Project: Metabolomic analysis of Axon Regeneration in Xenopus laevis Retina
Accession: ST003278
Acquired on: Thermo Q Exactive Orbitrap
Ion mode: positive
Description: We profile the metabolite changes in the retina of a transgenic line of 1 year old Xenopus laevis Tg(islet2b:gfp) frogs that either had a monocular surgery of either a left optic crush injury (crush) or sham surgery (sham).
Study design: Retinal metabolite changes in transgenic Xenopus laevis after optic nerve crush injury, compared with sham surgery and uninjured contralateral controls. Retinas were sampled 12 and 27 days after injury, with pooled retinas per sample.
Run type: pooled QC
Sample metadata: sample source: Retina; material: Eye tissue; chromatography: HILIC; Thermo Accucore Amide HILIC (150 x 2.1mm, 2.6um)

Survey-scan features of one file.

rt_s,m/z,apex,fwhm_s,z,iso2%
122,326.3773,4.2e5,4,1,-
122,139.1227,4.0e5,4,-,-
122,144.9820,3.9e5,4,-,-
122,208.1176,3.6e5,4,-,-
122,220.0899,3.3e5,4,-,-
122,497.2345,3.3e5,4,1,-
122,488.3566,3.2e5,6,1,-
122,277.1133,3.1e5,4,1,-
122,116.1071,3.1e5,4,-,-
122,132.0031,3.1e5,4,-,-
122,81.0452,2.9e5,4,-,-
122,119.1180,2.9e5,4,-,-
122,318.2784,2.8e5,4,1,-
122,90.9771,2.8e5,5,-,-
122,130.1589,2.8e5,4,-,-
122,160.1330,2.8e5,4,-,-
122,215.1251,2.8e5,4,-,-
122,337.1455,2.7e5,4,1,-
122,123.0791,2.6e5,4,-,-
122,437.2137,2.6e5,4,-,-
122,393.1875,2.6e5,4,-,-
122,147.1207,2.5e5,4,-,-
122,111.0918,2.5e5,4,-,-
122,139.0500,2.4e5,4,-,-
122,95.0607,2.4e5,4,-,-
122,342.3360,2.4e5,4,-,-
122,460.2680,2.4e5,4,1,-
122,251.1848,2.3e5,4,-,-
122,314.3045,2.3e5,4,-,-
122,146.0186,2.2e5,4,-,-
122,312.2889,2.1e5,4,-,-
122,270.2786,2.1e5,4,-,-
122,182.1900,2.1e5,5,-,-
122,646.3988,2.1e5,21,-,-
122,313.3204,2.1e5,4,-,-
122,242.2836,2.0e5,4,-,-
122,296.2941,2.0e5,4,-,-
122,123.0553,2.0e5,4,-,-
122,444.3306,2.0e5,4,-,-
122,173.1071,1.9e5,4,-,-
122,127.1229,1.9e5,4,-,-
122,285.2894,1.9e5,4,-,-
122,333.1875,1.9e5,4,-,-
122,69.0454,1.9e5,4,-,-
122,348.3252,1.8e5,4,1,-
122,140.0680,1.8e5,4,-,-
122,541.2607,1.8e5,4,1,-
122,153.1384,1.8e5,4,-,-
122,393.2849,1.8e5,4,-,-
122,597.3384,1.8e5,4,1,-
122,195.1488,1.7e5,4,-,-
122,553.3122,1.7e5,4,1,-
122,114.1278,1.7e5,4,-,-
122,478.2918,1.7e5,4,1,38
122,421.3161,1.7e5,4,-,-
122,271.2738,1.7e5,4,-,-
122,283.1745,1.6e5,4,-,-
122,493.3122,1.6e5,4,1,-
122,481.2398,1.6e5,4,-,-
122,587.2734,1.6e5,4,-,-
122,377.2136,1.6e5,4,-,-
122,308.2424,1.6e5,4,-,-
122,483.1642,1.6e5,4,1,-
122,631.2995,1.5e5,4,1,39
122,179.0634,1.5e5,4,-,-
122,641.3643,1.5e5,4,1,-
122,258.2785,1.5e5,4,-,-
122,331.2083,1.5e5,4,-,-
122,148.0966,1.5e5,5,-,-
122,146.9801,1.4e5,4,-,-
122,91.0545,1.4e5,4,-,-
122,150.1275,1.4e5,5,-,-
122,299.3052,1.4e5,4,-,-
122,366.2912,1.4e5,4,-,-
122,449.2861,1.4e5,4,-,-
122,156.0419,1.4e5,5,-,-
122,509.2861,1.4e5,5,-,-
122,338.2599,1.3e5,4,-,-
122,313.1978,1.3e5,4,-,-
122,585.2867,1.3e5,4,-,-
122,675.3255,1.3e5,4,-,-
122,690.4249,1.2e5,8,1,-
122,155.1176,1.2e5,4,-,-
122,252.1436,1.2e5,5,-,-
122,374.3407,1.2e5,4,-,-
122,268.2110,1.2e5,6,-,-
122,206.1020,1.2e5,4,-,-
122,527.2732,1.2e5,4,-,-
122,421.2397,1.2e5,4,-,-
122,371.0912,1.1e5,5,-,-
122,158.1537,1.1e5,4,-,-
122,483.2471,1.1e5,4,-,-
122,414.3356,1.1e5,4,-,-
122,97.0763,1.1e5,4,-,-
122,172.9795,1.1e5,5,-,-
122,285.3274,1.1e5,4,-,-
122,202.1798,1.1e5,4,-,-
122,296.2424,1.1e5,6,-,-
122,537.3383,1.1e5,4,1,-
122,122.0965,1.1e5,4,-,-
122,543.2472,1.0e5,4,-,-
122,250.2008,1.0e5,4,-,-
122,129.1385,9.6e4,5,-,-
122,330.3147,9.5e4,4,-,-
122,289.1615,9.4e4,4,-,-
122,400.3046,9.2e4,4,-,-
122,302.2836,9.1e4,4,-,-
122,141.1020,9.1e4,6,-,-
122,244.1902,9.1e4,4,-,-
122,240.9666,9.1e4,3,-,-
122,368.3515,9.1e4,6,-,-
122,359.2215,9.0e4,3,-,-
122,312.3617,9.0e4,4,-,-
122,685.3907,9.0e4,4,1,-
122,340.3202,8.9e4,6,-,-
122,569.3126,8.8e4,6,-,-
122,439.2211,8.6e4,6,-,-
122,190.0859,8.6e4,6,-,-
122,449.3475,8.5e4,4,-,-
122,629.3130,8.4e4,4,-,-
122,228.2318,8.3e4,4,-,-
122,210.1332,8.2e4,5,-,-
122,219.0947,8.2e4,6,-,-
122,136.0617,8.2e4,8,-,-
122,387.0861,8.2e4,4,-,-
122,438.3777,8.0e4,5,1,-
122,453.1663,8.0e4,3,-,-
122,719.3514,7.9e4,4,-,-
122,430.2424,7.9e4,5,-,-
122,168.1228,7.7e4,5,-,-
122,226.9510,7.7e4,5,-,-
122,499.2212,7.7e4,4,-,-
122,190.1070,7.6e4,5,-,-
122,405.2600,7.5e4,3,-,-
122,434.2656,7.5e4,4,-,-
122,272.2941,7.4e4,5,-,-
122,114.0663,7.3e4,4,-,-
122,432.2371,7.3e4,4,-,-
122,334.2863,7.3e4,5,-,-
122,495.0894,7.3e4,5,-,-
122,571.2992,7.2e4,5,-,-
122,144.1381,7.1e4,6,-,-
122,222.1695,7.1e4,4,-,-
130,208.1175,4.1e5,4,-,-
130,173.0781,2.9e5,7,-,-
130,325.1537,2.8e5,3,-,-
130,296.2425,2.2e5,7,-,-
130,690.4253,2.0e5,7,1,-
130,250.2007,1.8e5,6,-,-
130,215.1250,1.7e5,8,-,-
130,244.1902,1.7e5,7,-,-
130,222.1694,1.3e5,9,-,-
130,360.2369,1.2e5,4,-,-
130,428.3361,1.0e5,3,-,-
130,358.2576,8.3e4,3,-,-
130,462.2967,8.1e4,3,-,-
134,141.1384,9.7e5,4,-,-
134,497.2347,9.5e5,4,1,-
134,118.0863,9.4e5,4,-,-
134,654.3962,9.1e5,4,1,23
134,437.2345,8.8e5,4,1,-
134,198.0973,8.7e5,5,-,-
134,460.3103,8.6e5,6,1,-
134,220.0898,8.5e5,5,-,-
134,139.1227,8.4e5,4,1,-
134,393.1875,8.3e5,4,-,-
134,203.1751,8.2e5,4,-,-
134,75.1003,8.0e5,4,-,-
134,233.0781,8.0e5,4,-,-
134,342.3359,8.0e5,4,-,-
134,564.3574,7.7e5,7,1,-
134,437.2137,7.7e5,4,-,-
134,277.1133,7.6e5,4,1,-
134,69.0454,7.6e5,4,-,-
134,522.3181,7.5e5,4,1,30
134,81.0452,7.5e5,4,-,-
134,155.1442,7.4e5,4,-,-
134,318.2784,7.4e5,4,1,-
134,664.4615,7.3e5,4,1,-
134,388.3927,7.1e5,4,1,-
134,597.3385,7.1e5,4,1,-
134,123.0791,7.0e5,5,-,-
134,87.0921,6.8e5,4,-,-
134,103.0950,6.6e5,4,-,-
134,111.0918,6.5e5,4,-,-
134,296.2941,6.4e5,4,-,-
134,553.3123,6.3e5,4,1,-
134,314.3045,6.3e5,4,1,-
134,160.1329,6.2e5,5,-,-
134,348.3252,6.1e5,4,1,-
134,116.1071,6.1e5,4,-,-
134,421.3163,6.1e5,4,-,-
134,91.0545,5.9e5,4,-,-
134,444.3308,5.8e5,4,1,-
134,481.2607,5.7e5,4,1,-
134,541.2610,5.6e5,4,1,-
134,313.3205,5.6e5,4,-,-
134,698.4223,5.6e5,4,1,30
134,631.2996,5.6e5,4,1,44
134,242.2836,5.5e5,4,-,-
134,270.3148,5.5e5,4,-,-
134,270.2786,5.4e5,4,-,-
134,106.0459,5.4e5,4,-,-
134,493.3122,5.4e5,4,1,-
134,460.2680,5.3e5,7,1,-
134,144.9819,5.2e5,4,-,-
134,333.1875,5.1e5,4,-,-
134,102.0553,5.0e5,4,-,-
134,374.3407,5.0e5,4,1,-
134,393.2849,4.9e5,4,-,-
134,312.3617,4.9e5,4,-,-
134,359.2217,4.9e5,5,-,-
134,312.2889,4.9e5,4,-,-
134,608.3835,4.9e5,7,1,-
134,377.2136,4.8e5,4,-,-
134,483.1644,4.8e5,5,1,-
134,366.2913,4.8e5,4,1,33
134,675.3256,4.8e5,4,1,29
134,478.2918,4.7e5,4,1,35
134,641.3645,4.5e5,4,1,-
134,587.2734,4.4e5,4,-,-
134,182.1900,4.4e5,4,-,-
134,481.2398,4.4e5,4,-,-
134,130.1589,4.3e5,4,-,-
134,708.4877,4.3e5,4,1,-
134,504.3363,4.2e5,4,-,-
134,338.2600,4.1e5,4,-,-
134,527.2734,4.1e5,4,1,-
134,349.1616,4.1e5,4,-,-
134,268.2111,4.1e5,5,-,-
134,543.2474,4.1e5,4,-,-
134,509.2859,4.0e5,5,-,-
134,537.3384,4.0e5,4,-,-
134,196.2056,4.0e5,7,-,-
134,283.1744,4.0e5,4,-,-
134,368.3514,3.9e5,4,-,-
134,742.4484,3.9e5,4,1,-
134,685.3910,3.9e5,4,-,-
134,646.3993,3.9e5,7,1,-
134,119.0855,3.8e5,4,-,-
134,652.4096,3.8e5,7,1,-
134,336.2363,3.8e5,5,-,-
134,121.0163,3.7e5,4,-,-
134,285.3274,3.7e5,4,-,-
134,483.2472,3.7e5,4,-,-
134,340.3928,3.7e5,4,-,-
134,179.0634,3.7e5,8,-,-
134,119.1179,3.7e5,6,-,-
134,285.2894,3.6e5,4,-,-
134,421.2397,3.6e5,4,-,-
134,190.0859,3.6e5,8,-,-
134,81.9883,3.6e5,7,-,-
134,331.2082,3.6e5,4,-,-
134,602.3730,3.5e5,8,1,-
134,449.2862,3.5e5,4,-,-
134,132.0030,3.5e5,4,-,-
134,719.3517,3.5e5,4,-,-
134,326.2163,3.5e5,6,-,-
134,173.1070,3.5e5,7,-,-
134,127.1229,3.4e5,4,-,-
134,414.3355,3.4e5,4,-,-
134,299.3051,3.4e5,5,-,-
134,114.1278,3.4e5,4,-,-
134,195.1489,3.3e5,4,-,-
134,271.2738,3.3e5,4,-,-
134,526.4300,3.2e5,4,1,-
134,258.2785,3.2e5,4,-,-
134,146.9801,3.1e5,5,-,-
134,340.3203,3.1e5,5,-,-
134,153.1384,3.1e5,4,-,-
134,371.0913,3.1e5,4,-,-
134,581.3647,3.0e5,4,-,-
134,438.3779,3.0e5,4,-,-
134,308.2424,2.9e5,5,-,-
134,251.1847,2.9e5,5,-,-
134,272.2941,2.8e5,6,-,-
134,313.1978,2.8e5,5,-,-
134,430.2425,2.8e5,5,-,-
134,94.0655,2.7e5,8,-,-
134,696.4360,2.7e5,4,-,-
134,202.1798,2.7e5,5,-,-
134,629.3130,2.6e5,5,-,-
134,121.9744,2.6e5,6,-,-
134,482.4040,2.6e5,4,-,-
134,172.1692,2.6e5,6,-,-
134,498.3989,2.6e5,5,-,-
134,434.2659,2.6e5,4,-,-
134,285.2095,2.6e5,4,-,-
134,387.0862,2.5e5,4,-,-
134,558.3472,2.5e5,6,1,-
134,129.1385,2.5e5,5,-,-
134,424.3621,2.5e5,4,-,-
134,472.3621,2.5e5,4,-,-
134,585.2869,2.5e5,4,-,-
134,615.3257,2.5e5,4,-,-
134,330.3146,2.4e5,4,-,-
134,571.2993,2.4e5,4,-,-
134,342.2628,2.4e5,4,-,-
134,786.4745,2.4e5,4,-,-
134,525.2867,2.4e5,6,-,-
134,394.3518,2.4e5,6,-,-
134,752.5140,2.3e5,4,1,-
134,108.0810,2.3e5,6,-,-
134,101.1076,2.3e5,4,-,-
134,449.3476,2.3e5,4,-,-
134,729.4168,2.3e5,5,-,-
134,468.3885,2.2e5,4,-,-
134,97.0763,2.2e5,5,-,-
134,150.1275,2.2e5,5,-,-
134,158.1537,2.2e5,6,-,-
134,91.0536,2.2e5,4,-,-
134,71.0821,2.2e5,4,-,-
134,443.3334,2.2e5,4,-,-
134,398.2404,2.2e5,5,-,-
134,542.4249,2.1e5,4,-,-
134,228.2317,2.1e5,4,-,-
134,122.0964,2.1e5,6,-,-
134,362.2467,2.1e5,7,-,-
134,400.2896,2.1e5,5,-,-
134,454.3726,2.1e5,4,-,-
134,599.3886,2.0e5,7,1,-
134,342.1009,2.0e5,6,-,-
134,219.0946,2.0e5,9,-,-
134,495.0892,2.0e5,4,-,-
134,625.3906,2.0e5,4,-,-
134,514.3217,1.9e5,5,-,-
134,254.2838,1.9e5,6,-,-
134,763.3777,1.9e5,5,-,-
134,139.0500,1.9e5,8,-,-
134,400.3048,1.9e5,8,-,-
134,356.2633,1.9e5,4,-,-
134,570.4560,1.9e5,5,-,-
134,569.3131,1.9e5,4,-,-
134,484.3832,1.8e5,6,-,-
134,155.1176,1.8e5,4,-,-
134,302.2837,1.8e5,6,-,-
134,589.2706,1.8e5,8,-,-
134,548.3626,1.8e5,4,-,-
134,499.2208,1.8e5,8,-,-
134,174.1486,1.8e5,6,-,-
134,155.1540,1.8e5,4,-,-
134,299.1207,1.8e5,5,-,-
134,380.3362,1.8e5,7,-,-
134,512.4145,1.7e5,5,-,-
134,452.3207,1.7e5,7,-,-
134,405.0522,1.7e5,4,-,-
134,525.2662,1.7e5,4,-,-
134,340.3567,1.7e5,5,-,-
134,386.2375,1.7e5,6,-,-
134,614.4826,1.7e5,3,-,-
134,444.3155,1.6e5,5,-,-
134,90.9770,1.6e5,6,-,-
134,148.0965,1.6e5,4,-,-
134,516.3883,1.6e5,4,-,-
134,399.2498,1.6e5,6,-,-
134,440.3570,1.5e5,6,-,-
134,659.3513,1.5e5,4,-,-
134,440.4089,1.5e5,9,-,-
134,405.2598,1.5e5,6,-,-
134,136.1119,1.5e5,5,-,-
134,415.3018,1.5e5,5,-,-
134,172.9795,1.5e5,9,-,-
134,123.0553,1.5e5,8,-,-
134,144.1381,1.4e5,5,-,-
134,506.3233,1.4e5,4,-,-
134,334.2862,1.4e5,6,-,-
134,276.2682,1.4e5,5,-,-
134,252.1435,1.4e5,6,-,-
134,104.1044,1.4e5,8,-,-
134,342.2114,1.4e5,5,-,-
134,396.3309,1.4e5,4,-,-
134,140.0680,1.4e5,8,-,-
134,370.3671,1.4e5,6,-,-
134,378.1971,1.3e5,9,-,-
134,796.5399,1.3e5,5,-,-
134,556.4404,1.3e5,6,-,-
134,134.0962,1.3e5,5,-,-
134,439.2211,1.3e5,5,-,-
134,280.1902,1.3e5,9,-,-
134,376.3566,1.3e5,6,-,-
134,289.1614,1.3e5,3,-,-
134,230.2473,1.3e5,6,-,-
134,90.0917,1.3e5,7,-,-
134,410.3464,1.3e5,6,-,-
134,474.2902,1.3e5,6,-,-
134,487.3593,1.2e5,3,-,-
134,391.1927,1.2e5,6,-,-
134,528.4092,1.2e5,7,-,-
134,354.4084,1.2e5,7,-,-
134,240.9665,1.2e5,9,-,-
134,479.0949,1.2e5,5,-,-
134,156.0418,1.1e5,5,-,-
134,389.2498,1.1e5,5,-,-
134,210.1332,1.1e5,7,-,-
134,200.2369,1.1e5,6,-,-
134,230.2110,1.1e5,5,-,-
134,557.1778,1.1e5,9,-,-
134,366.3205,1.1e5,5,-,-
134,734.4512,1.1e5,10,-,-
134,703.3773,1.1e5,6,-,-
